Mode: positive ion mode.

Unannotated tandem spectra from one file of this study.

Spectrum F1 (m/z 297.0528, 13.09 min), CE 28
'297.0525': 99 / '281.0504': 42 / '279.1696': 100 / '254.1744': 21 / '253.1540': 49 / '238.1067': 15 / '236.1639': 15 / '197.1273': 17
'177.0992': 12 / '165.0266': 10 / '164.1065': 30 / '133.0856': 19 / '121.0369': 18 / '109.1009': 14 / '100.0754': 26 / '99.0550': 21
'89.0595': 38 / '73.0282': 23

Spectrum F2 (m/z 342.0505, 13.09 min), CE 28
'342.0501': 100 / '324.1909': 9 / '301.0482': 19 / '297.0525': 7 / '284.0447': 7 / '283.1280': 18 / '280.0610': 7 / '270.0655': 9
'269.0576': 18 / '255.0057': 19 / '252.0550': 33 / '240.0550': 12 / '229.1176': 10 / '224.0601': 36 / '222.0444': 29 / '211.0159': 11
'197.1278': 10 / '100.0754': 58

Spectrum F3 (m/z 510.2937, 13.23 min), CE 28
'510.2911': 21 / '468.2807': 24 / '451.1631': 1 / '450.2702': 100 / '432.2595': 2 / '297.0525': 6 / '296.1599': 3 / '269.0576': 2
'255.1333': 8 / '254.1493': 1 / '237.1227': 4 / '236.1387': 2 / '227.1384': 16 / '226.1545': 2 / '215.1385': 2 / '209.1280': 2
'197.1280': 11 / '184.1327': 1

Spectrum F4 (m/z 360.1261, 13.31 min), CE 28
'360.1256': 24 / '315.2058': 5 / '301.1387': 9 / '247.1282': 8 / '225.0904': 33 / '197.1278': 3 / '197.0955': 100 / '179.0850': 28
'178.0772': 5 / '169.1007': 42 / '167.0850': 17 / '154.0773': 5 / '141.0695': 28 / '136.0423': 34 / '118.0318': 10 / '91.0540': 8
'90.0369': 15 / '74.0962': 8

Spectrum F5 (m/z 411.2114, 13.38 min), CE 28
'411.2094': 100 / '337.1725': 4 / '282.0982': 4 / '281.0946': 2 / '197.1278': 1

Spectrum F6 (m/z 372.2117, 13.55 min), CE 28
'372.2113': 27 / '356.0690': 60 / '354.2011': 18 / '313.1748': 25 / '313.1385': 100 / '311.1955': 20 / '298.1837': 17 / '286.0081': 29
'280.1730': 78 / '279.1695': 50 / '237.1671': 15 / '236.1638': 15 / '227.1383': 40 / '215.1384': 77 / '197.1279': 77 / '137.0957': 16
'100.0754': 25 / '73.0466': 39

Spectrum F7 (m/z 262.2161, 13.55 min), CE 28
'262.2159': 66 / '243.1334': 20 / '238.0745': 15 / '229.0009': 28 / '227.0216': 22 / '225.1229': 60 / '198.0756': 42 / '197.1280': 100
'193.0532': 42 / '179.1175': 38 / '174.9684': 14 / '136.1118': 16 / '134.0961': 15 / '132.9579': 14 / '119.0852': 68 / '105.0696': 35
'75.0996': 46 / '74.0962': 86

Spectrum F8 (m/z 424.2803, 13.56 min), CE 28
'424.2799': 100 / '408.9009': 1 / '380.2902': 14 / '378.2746': 12 / '349.1211': 1 / '295.1106': 45 / '246.1121': 8 / '227.1386': 7
'200.1066': 2 / '197.1281': 2 / '192.1016': 7 / '192.0838': 4 / '146.0962': 1 / '145.0605': 2 / '134.0962': 7

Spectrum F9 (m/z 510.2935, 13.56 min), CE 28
'510.2911': 25 / '468.2807': 22 / '450.2702': 100 / '432.2596': 2 / '297.0525': 5 / '296.1599': 3 / '269.0576': 2 / '255.1333': 8
'254.1493': 1 / '237.1227': 3 / '236.1387': 2 / '227.1384': 14 / '226.1545': 2 / '215.1385': 2 / '209.1279': 1 / '197.1279': 11
'184.1327': 1 / '129.1019': 1

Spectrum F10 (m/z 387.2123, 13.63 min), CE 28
'387.2118': 53 / '369.2011': 100 / '369.1649': 38 / '314.0551': 11 / '313.1749': 24 / '307.1642': 11 / '305.1484': 10 / '297.1800': 16
'297.0524': 29 / '295.1644': 79 / '279.1695': 46 / '277.1538': 36 / '249.1590': 11 / '215.1384': 25 / '198.1311': 12 / '197.1278': 69
'179.1174': 12 / '100.0754': 17

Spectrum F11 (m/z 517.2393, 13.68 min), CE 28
'517.2384': 51 / '499.2275': 40 / '471.2327': 21 / '325.1749': 98 / '307.1644': 59 / '297.1801': 31 / '279.1696': 100 / '275.1230': 80
'243.1333': 36 / '242.1211': 28 / '241.1177': 34 / '213.1228': 29 / '197.1279': 28 / '195.1123': 23 / '185.0916': 38 / '171.0759': 46
'152.1066': 48 / '99.0550': 25

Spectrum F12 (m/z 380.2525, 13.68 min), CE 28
'380.2536': 100 / '339.2270': 22 / '338.2429': 82 / '321.2164': 43 / '278.2107': 2 / '270.1805': 5 / '253.1540': 4 / '215.1385': 14
'197.1279': 37 / '179.1174': 6 / '166.1222': 53 / '154.1223': 2 / '125.0958': 6 / '124.1118': 24 / '124.0754': 2 / '110.0598': 3
'109.1009': 2 / '107.0853': 9

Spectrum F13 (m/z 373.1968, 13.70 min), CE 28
'373.1969': 12 / '355.1858': 13 / '337.1750': 15 / '241.1178': 86 / '223.1072': 93 / '195.1124': 100 / '181.0968': 31 / '177.1019': 10
'153.1019': 12 / '153.0907': 5 / '152.1067': 46 / '135.0802': 15 / '115.0751': 13 / '111.0551': 6 / '109.1010': 7 / '99.0551': 22
'93.0697': 7 / '69.0697': 10

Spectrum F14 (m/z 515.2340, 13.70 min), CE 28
'515.2339': 46 / '275.1231': 68 / '241.1177': 100 / '223.1072': 16 / '213.1229': 58 / '199.1072': 22 / '195.1123': 40 / '193.0967': 12
'185.0917': 55 / '171.0760': 66 / '170.0934': 21 / '167.0811': 18 / '152.1067': 63 / '142.0734': 17 / '141.0655': 13 / '128.0577': 15
'109.1009': 15 / '99.0551': 20

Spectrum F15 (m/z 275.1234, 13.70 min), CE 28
'275.1235': 49 / '197.1283': 41 / '185.0919': 67 / '171.0763': 54 / '167.1177': 20 / '167.0814': 43 / '152.1068': 26 / '139.0865': 48
'125.0709': 16 / '113.0709': 18 / '109.1011': 19 / '99.0552': 100 / '96.0807': 19 / '83.0491': 25 / '82.0651': 27 / '81.0698': 15
'70.0651': 21 / '67.0542': 17

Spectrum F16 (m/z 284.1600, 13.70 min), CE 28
'284.1595': 100 / '266.1490': 10 / '240.1699': 7 / '238.1542': 7 / '213.1227': 7 / '209.1278': 11 / '197.1279': 31 / '195.1123': 13
'167.1173': 8 / '153.1018': 11 / '152.1065': 8 / '144.1015': 26 / '136.0614': 8 / '126.0910': 11 / '119.0852': 7 / '113.0706': 40
'111.0550': 8 / '109.1009': 9

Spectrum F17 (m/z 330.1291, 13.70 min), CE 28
'330.1288': 19 / '275.1231': 20 / '271.1281': 23 / '215.1384': 23 / '197.1279': 28 / '193.0967': 41 / '185.0916': 82 / '171.0760': 100
'167.0811': 24 / '165.1018': 21 / '156.0890': 21 / '152.1066': 19 / '142.0733': 19 / '141.0655': 27 / '139.0862': 22 / '128.0577': 35
'113.0706': 18 / '99.0550': 49

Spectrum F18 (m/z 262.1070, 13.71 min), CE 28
'262.1070': 89 / '243.1335': 33 / '238.0746': 13 / '229.0010': 25 / '227.0218': 25 / '225.1229': 74 / '216.1225': 13 / '210.9905': 9
'203.1789': 8 / '198.0757': 26 / '197.1280': 100 / '193.0532': 30 / '179.1176': 32 / '136.1118': 15 / '134.0962': 10 / '119.0853': 9
'75.0996': 9 / '74.0963': 17

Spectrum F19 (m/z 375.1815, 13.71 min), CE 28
'357.2202': 1 / '284.1154': 3 / '283.1134': 26 / '266.1049': 2 / '265.1029': 20 / '254.1182': 100 / '245.1130': 6 / '243.1335': 12
'231.1155': 2 / '226.1262': 1 / '225.1230': 17 / '222.0971': 2 / '208.1128': 2 / '198.1314': 1 / '197.1281': 23 / '195.0863': 1
'179.1176': 5 / '136.1119': 2

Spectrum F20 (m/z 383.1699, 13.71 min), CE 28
'383.1695': 5 / '365.1586': 2 / '337.1638': 12 / '319.1533': 6 / '301.1428': 1 / '299.0907': 4 / '283.1133': 1 / '282.0838': 4
'281.0802': 56 / '262.1068': 100 / '243.1334': 11 / '226.1262': 1 / '225.1229': 18 / '198.1313': 2 / '197.1280': 25 / '193.0531': 2
'179.1175': 6 / '136.1118': 2

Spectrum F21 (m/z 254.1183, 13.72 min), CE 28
'254.1183': 100 / '245.1129': 21 / '243.1335': 24 / '236.1385': 8 / '231.1154': 7 / '230.9979': 19 / '230.9804': 31 / '225.1229': 54
'222.0971': 13 / '208.1128': 5 / '198.1313': 5 / '197.1281': 74 / '195.0862': 18 / '191.0811': 9 / '179.1176': 26 / '177.0757': 8
'136.1118': 11 / '134.0962': 8

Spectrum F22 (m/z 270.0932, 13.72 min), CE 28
'270.0944': 11 / '252.1414': 23 / '243.1332': 34 / '242.1571': 16 / '228.1698': 22 / '225.1226': 54 / '224.1468': 21 / '211.0958': 15
'210.1118': 18 / '197.1278': 100 / '179.1174': 20 / '169.1330': 14 / '165.0905': 12 / '164.1065': 16 / '147.0800': 14 / '142.1752': 17
'119.0852': 36 / '95.0853': 15

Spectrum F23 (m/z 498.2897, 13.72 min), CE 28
'498.2899': 1 / '480.3309': 4 / '470.2316': 2 / '284.1598': 100 / '272.1598': 34 / '241.1541': 1 / '227.1384': 29 / '226.1545': 1
'215.1385': 2 / '211.1072': 1 / '209.1279': 7 / '197.1279': 19 / '193.0966': 1 / '184.1327': 1 / '181.1331': 4 / '166.1222': 1
'153.1019': 2 / '113.0707': 13

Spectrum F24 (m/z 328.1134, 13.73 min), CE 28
'283.1743': 26 / '282.1521': 22 / '269.1487': 37 / '254.1459': 23 / '253.1176': 49 / '243.1333': 21 / '225.1227': 46 / '215.1383': 22
'197.1279': 100 / '179.1174': 31 / '142.1752': 24 / '130.0495': 38 / '111.0550': 25 / '109.1009': 23 / '99.0550': 27 / '98.9839': 55
'89.0594': 23 / '74.0962': 26

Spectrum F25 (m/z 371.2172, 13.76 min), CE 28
'371.2167': 43 / '355.0691': 100 / '315.1906': 8 / '297.1801': 23 / '297.0525': 13 / '285.0089': 65 / '281.0504': 7 / '279.1696': 85
'268.9777': 25 / '254.1744': 14 / '236.1639': 12 / '235.1798': 9 / '137.0957': 7 / '129.0543': 12 / '111.0438': 15 / '101.0594': 15
'100.0754': 20 / '73.0466': 71

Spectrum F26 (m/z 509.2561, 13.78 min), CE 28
'509.2558': 100 / '491.2069': 8 / '463.2111': 11 / '297.0522': 4 / '285.1108': 17 / '285.1017': 46 / '283.1131': 4 / '281.1761': 5
'267.1204': 4 / '267.1003': 16 / '266.1187': 5 / '265.1150': 7 / '265.1023': 5 / '257.1068': 20 / '242.0961': 5 / '142.1752': 8
'130.1053': 4 / '129.1019': 16

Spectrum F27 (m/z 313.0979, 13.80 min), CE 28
'313.0965': 30 / '295.1642': 20 / '285.1018': 15 / '277.1536': 10 / '242.0961': 13 / '227.1384': 100 / '221.1530': 12 / '209.1278': 9
'197.1278': 12 / '137.0957': 8 / '119.0852': 8 / '109.1009': 10 / '95.0853': 12 / '93.0696': 9 / '91.0540': 10 / '81.0697': 9
'81.0333': 26 / '79.0540': 8

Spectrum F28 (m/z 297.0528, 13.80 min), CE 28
'297.0524': 8 / '281.0504': 6 / '279.1696': 100 / '261.1592': 5 / '254.1745': 20 / '253.1904': 4 / '253.1541': 4 / '252.1224': 11
'236.1640': 16 / '235.1799': 11 / '193.0578': 3 / '137.0958': 9 / '133.0644': 20 / '126.0911': 4 / '109.1009': 8 / '100.0754': 29
'95.0853': 6 / '67.0541': 5

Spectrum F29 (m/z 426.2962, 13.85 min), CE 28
'426.2957': 100 / '409.9006': 5 / '380.2900': 44 / '324.1908': 6 / '307.1643': 8 / '305.0498': 5 / '297.1164': 8 / '297.1062': 24
'297.0524': 9 / '296.1960': 5 / '296.1138': 5 / '295.1102': 4 / '279.1695': 14 / '246.1118': 5 / '227.1384': 5 / '197.1279': 4
'192.1013': 6 / '134.0960': 6

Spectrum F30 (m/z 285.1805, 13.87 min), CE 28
'285.1800': 27 / '268.9776': 4 / '267.1694': 3 / '267.1332': 7 / '257.1068': 2 / '249.1226': 2 / '239.1384': 3 / '227.1383': 88
'221.1277': 5 / '215.1384': 2 / '207.1122': 2 / '197.1278': 7 / '155.0810': 4 / '113.0706': 100 / '109.1009': 2 / '95.0852': 3
'81.0697': 2 / '70.0649': 3
